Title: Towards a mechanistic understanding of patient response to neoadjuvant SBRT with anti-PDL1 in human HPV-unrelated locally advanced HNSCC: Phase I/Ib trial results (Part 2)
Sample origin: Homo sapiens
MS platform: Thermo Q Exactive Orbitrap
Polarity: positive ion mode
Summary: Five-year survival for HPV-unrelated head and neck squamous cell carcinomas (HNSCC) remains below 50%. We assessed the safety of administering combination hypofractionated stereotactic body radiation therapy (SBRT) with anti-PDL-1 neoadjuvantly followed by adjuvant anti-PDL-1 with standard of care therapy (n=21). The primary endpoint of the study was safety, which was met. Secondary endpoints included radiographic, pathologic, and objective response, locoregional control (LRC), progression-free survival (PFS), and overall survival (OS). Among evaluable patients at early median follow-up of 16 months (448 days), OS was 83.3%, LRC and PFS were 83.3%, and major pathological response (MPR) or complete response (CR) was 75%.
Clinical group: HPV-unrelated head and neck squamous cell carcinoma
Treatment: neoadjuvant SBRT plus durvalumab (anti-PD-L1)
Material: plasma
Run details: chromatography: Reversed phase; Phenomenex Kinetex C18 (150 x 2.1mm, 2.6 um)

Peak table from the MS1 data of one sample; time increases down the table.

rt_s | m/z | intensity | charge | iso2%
118 | 836.614 | 3.1e4 | - | -
118 | 144.924 | 2.7e4 | - | -
118 | 133.101 | 2.6e4 | - | -
118 | 706.537 | 2.6e4 | - | -
118 | 744.587 | 2.5e4 | - | -
118 | 719.569 | 2.4e4 | - | -
118 | 774.598 | 2.3e4 | - | -
118 | 792.590 | 2.2e4 | - | -
118 | 344.014 | 2.2e4 | - | -
118 | 130.086 | 1.7e4 | - | -
119 | 372.310 | 1.7e5 | - | -
119 | 307.028 | 1.2e5 | - | -
119 | 500.086 | 7.6e4 | - | -
119 | 593.355 | 7.1e4 | - | -
119 | 538.349 | 6.8e4 | - | -
119 | 227.164 | 5.8e4 | - | -
119 | 794.604 | 5.7e4 | - | -
119 | 422.325 | 5.2e4 | - | -
119 | 742.573 | 5.1e4 | 1 | -
119 | 725.556 | 5.0e4 | - | -
119 | 502.083 | 5.0e4 | - | -
119 | 209.153 | 4.6e4 | - | -
119 | 423.288 | 4.1e4 | - | -
119 | 133.063 | 3.5e4 | - | -
119 | 483.060 | 3.2e4 | - | -
119 | 114.516 | 2.5e4 | - | -
119 | 282.278 | 2.3e4 | - | -
119 | 446.237 | 2.2e4 | - | -
119 | 764.521 | 2.2e4 | - | -
119 | 309.025 | 9.7e4 | - | -
119 | 304.299 | 2.3e5 | 1 | -
120 | 258.279 | 9.2e4 | - | -
120 | 86.096 | 1.1e4 | - | -
120 | 480.344 | 1.7e5 | 1 | -
120 | 398.326 | 1.1e5 | 1 | -
120 | 352.224 | 5.4e4 | - | -
120 | 448.305 | 3.0e4 | - | -
120 | 331.247 | 2.8e4 | - | -
120 | 353.229 | 2.5e4 | - | -
120 | 277.128 | 2.4e4 | - | -
120 | 120.025 | 8.5e3 | - | -
120 | 424.341 | 1.8e5 | - | -
120 | 256.299 | 3.9e4 | - | -
120 | 448.341 | 2.9e4 | - | -
120 | 829.553 | 2.3e4 | - | -
120 | 197.165 | 1.2e4 | - | -
121 | 212.019 | 6.7e4 | - | -
121 | 272.258 | 6.1e4 | - | -
121 | 548.370 | 3.4e4 | - | -
121 | 91.006 | 3.2e4 | - | -
121 | 90.507 | 3.2e4 | - | -
121 | 136.022 | 2.0e4 | - | -
121 | 770.564 | 8.6e3 | - | -
122 | 228.195 | 2.4e5 | 1 | -
122 | 463.232 | 2.2e4 | - | -
122 | 250.177 | 2.1e4 | - | -
122 | 726.559 | 1.9e4 | - | -
122 | 186.008 | 1.6e4 | - | -
122 | 193.158 | 1.4e4 | - | -
122 | 371.069 | 1.4e4 | - | -
122 | 719.571 | 8.4e3 | - | -
122 | 231.101 | 1.4e5 | - | -
122 | 400.341 | 1.2e5 | - | -
122 | 185.096 | 1.2e5 | - | -
122 | 369.074 | 5.3e4 | - | -
122 | 526.264 | 3.2e4 | - | -
122 | 275.065 | 2.5e4 | - | -
122 | 356.031 | 1.8e4 | - | -
122 | 410.100 | 1.5e4 | - | -
122 | 506.359 | 8.2e3 | - | -
122 | 332.331 | 5.9e4 | 1 | -
122 | 432.310 | 5.5e4 | 1 | -
122 | 414.299 | 2.3e4 | - | -
122 | 511.358 | 1.4e4 | - | -
122 | 772.617 | 7.5e3 | - | -
123 | 426.357 | 2.2e5 | 1 | -
123 | 279.093 | 1.2e5 | 1 | -
123 | 283.237 | 1.8e4 | - | -
123 | 540.365 | 1.4e4 | - | -
123 | 788.669 | 6.1e3 | - | -
124 | 752.555 | 9.3e3 | - | -
124 | 450.320 | 1.7e5 | 1 | -
124 | 111.520 | 8.5e4 | - | -
124 | 326.377 | 1.9e4 | - | -
124 | 472.303 | 1.6e4 | - | -
124 | 144.924 | 9.8e3 | - | -
124 | 340.357 | 7.3e3 | - | -
125 | 225.196 | 3.6e4 | - | -
125 | 194.154 | 1.7e4 | - | -
126 | 158.154 | 3.5e5 | - | -
126 | 780.552 | 2.2e5 | 1 | -
126 | 209.153 | 1.4e5 | - | -
126 | 371.326 | 5.8e4 | 1 | -
126 | 616.176 | 3.1e4 | - | -
126 | 284.330 | 2.5e4 | - | -
126 | 111.522 | 1.2e4 | - | -
126 | 769.556 | 1.1e4 | - | -
126 | 299.182 | 8.5e3 | - | -
126 | 803.536 | 8.0e3 | - | -
126 | 171.138 | 6.6e3 | - | -
126 | 366.372 | 6.0e3 | - | -
126 | 766.536 | 6.0e3 | - | -
126 | 140.082 | 1.3e5 | - | -
126 | 81.045 | 4.6e4 | - | -
126 | 113.071 | 4.5e4 | - | -
126 | 241.227 | 9.5e3 | - | -
126 | 432.237 | 1.3e5 | 1 | -
126 | 437.192 | 5.9e4 | 1 | -
126 | 460.268 | 2.3e4 | - | -
126 | 119.085 | 1.3e4 | - | -
127 | 415.210 | 2.0e5 | 1 | 6
127 | 135.080 | 1.1e4 | - | -
128 | 145.033 | 1.1e4 | - | -
128 | 805.553 | 2.5e4 | - | -
128 | 453.166 | 2.1e4 | - | -
128 | 820.489 | 1.7e4 | - | -
128 | 845.492 | 8.2e3 | - | -
128 | 310.310 | 8.2e3 | - | -
128 | 726.559 | 8.1e3 | - | -
128 | 842.474 | 6.5e3 | - | -
128 | 145.069 | 6.5e3 | - | -
128 | 617.178 | 1.0e4 | - | -
129 | 144.933 | 1.1e4 | - | -
129 | 212.200 | 1.3e5 | - | -
129 | 822.500 | 1.5e4 | - | -
129 | 844.489 | 1.3e4 | - | -
129 | 500.276 | 1.3e4 | - | -
129 | 848.521 | 1.1e4 | - | -
129 | 868.489 | 1.1e4 | - | -
129 | 454.170 | 6.1e3 | - | -
129 | 428.372 | 1.0e4 | - | -
130 | 104.107 | 1.9e4 | - | -
130 | 795.573 | 7.3e3 | - | -
130 | 511.357 | 6.8e3 | - | -
130 | 186.008 | 2.0e4 | - | -
130 | 307.187 | 1.4e4 | - | -
131 | 81.045 | 6.2e4 | - | -
132 | 74.096 | 5.7e4 | - | -
132 | 105.042 | 2.4e5 | - | -
132 | 147.128 | 8.6e3 | - | -
132 | 136.112 | 7.7e3 | - | -
132 | 831.567 | 7.7e3 | - | -
132 | 102.947 | 5.1e3 | - | -
133 | 809.587 | 4.1e4 | - | -
133 | 805.553 | 3.0e4 | - | -
133 | 430.378 | 2.3e4 | - | -
133 | 802.535 | 1.8e4 | 1 | -
133 | 144.933 | 1.7e4 | - | -
133 | 786.654 | 1.1e4 | - | -
133 | 726.559 | 9.9e3 | - | -
133 | 81.045 | 9.8e4 | - | -
133 | 113.071 | 8.3e4 | - | -
133 | 281.164 | 4.2e4 | 1 | -
133 | 95.060 | 2.8e4 | - | -
133 | 131.956 | 1.1e4 | - | -
133 | 357.278 | 5.0e4 | - | -
133 | 842.474 | 6.2e3 | - | -
133 | 114.091 | 5.2e3 | - | -
134 | 429.372 | 3.4e4 | - | -
134 | 327.213 | 1.8e4 | - | -
134 | 144.943 | 1.1e4 | - | -
135 | 144.930 | 1.2e4 | - | -
136 | 105.042 | 3.2e5 | - | -
136 | 171.943 | 4.9e4 | - | -
136 | 148.987 | 2.3e4 | - | -
136 | 253.227 | 2.0e4 | - | -
136 | 144.838 | 1.7e4 | - | -
136 | 145.032 | 1.7e4 | - | -
136 | 90.977 | 3.7e4 | - | -
136 | 104.107 | 3.6e4 | - | -
136 | 267.171 | 1.5e4 | - | -
136 | 148.981 | 1.2e4 | - | -
136 | 144.939 | 1.1e4 | - | -
136 | 79.990 | 6.6e3 | - | -
137 | 145.022 | 1.4e4 | - | -
137 | 104.952 | 9.5e3 | - | -
138 | 173.941 | 2.4e4 | - | -
138 | 133.960 | 2.1e4 | - | -
138 | 526.292 | 2.0e4 | - | -
138 | 144.941 | 1.3e4 | - | -
138 | 145.040 | 1.2e4 | - | -
138 | 332.331 | 8.0e3 | - | -
138 | 846.496 | 5.4e3 | - | -
139 | 74.096 | 9.9e4 | 1 | -
139 | 80.948 | 6.9e4 | - | -
139 | 88.112 | 2.8e4 | - | -
139 | 131.956 | 1.6e4 | - | -
139 | 502.292 | 1.0e4 | - | -
139 | 219.872 | 7.4e3 | - | -
139 | 86.096 | 1.5e4 | - | -
139 | 144.931 | 1.6e4 | - | -
140 | 804.550 | 4.5e4 | - | -
140 | 830.564 | 1.2e4 | - | -
140 | 158.964 | 1.2e4 | - | -
140 | 144.923 | 1.0e4 | - | -
140 | 794.565 | 9.1e3 | - | -
140 | 821.493 | 8.9e3 | - | -
140 | 145.027 | 8.5e3 | - | -
140 | 766.572 | 8.5e3 | - | -
140 | 221.870 | 7.3e3 | - | -
